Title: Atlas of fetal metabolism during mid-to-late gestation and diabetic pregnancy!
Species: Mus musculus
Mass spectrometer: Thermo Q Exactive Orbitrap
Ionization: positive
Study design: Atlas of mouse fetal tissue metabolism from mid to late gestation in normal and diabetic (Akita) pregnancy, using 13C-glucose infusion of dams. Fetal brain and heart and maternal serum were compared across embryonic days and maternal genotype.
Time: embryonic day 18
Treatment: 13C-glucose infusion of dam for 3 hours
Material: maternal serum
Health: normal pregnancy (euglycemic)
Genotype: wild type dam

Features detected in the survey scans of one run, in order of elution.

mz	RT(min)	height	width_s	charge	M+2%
212.1270	26.87	4.0e4	45	-	-
380.3352	26.87	4.3e3	24	-	-
196.1324	26.87	4.3e3	17	-	-
126.0541	26.87	3.8e3	52	-	-
422.1828	26.87	3.8e3	42	-	-
191.1270	26.87	3.7e3	24	-	-
299.1587	26.87	3.5e3	45	-	-
124.0390	26.93	3.9e3	35	-	-
161.1166	26.93	3.8e3	52	-	-
201.1476	26.93	3.7e3	70	-	-
212.1772	26.99	4.1e4	28	-	-
118.1202	26.99	5.4e3	17	-	-
231.1581	26.99	4.4e3	63	-	-
242.1740	26.99	3.9e3	45	-	-
204.0858	26.99	3.7e3	45	-	-
410.1820	27.04	4.3e3	41	-	-
171.1236	27.04	4.3e3	28	-	-
177.1478	27.04	3.7e3	45	-	-
141.0653	27.10	4.8e3	201	-	-
212.1205	27.16	5.3e3	38	-	-
327.0763	27.28	5.5e3	41	-	-
198.0963	27.28	5.2e3	31	-	-
306.2985	27.28	4.6e3	55	-	-
380.3352	27.28	4.0e3	17	-	-
216.2314	27.28	4.0e3	17	-	-
170.0806	27.28	3.7e3	38	-	-
212.1754	27.33	3.8e4	28	-	-
424.3609	27.33	4.9e3	248	-	-
251.1264	27.33	4.5e3	69	-	-
194.1282	27.33	4.1e3	97	-	-
212.0096	27.39	2.4e4	14	-	-
239.2359	27.39	4.3e3	17	-	-
444.8919	27.45	3.8e3	49	-	-
255.0679	27.51	3.7e3	24	-	-
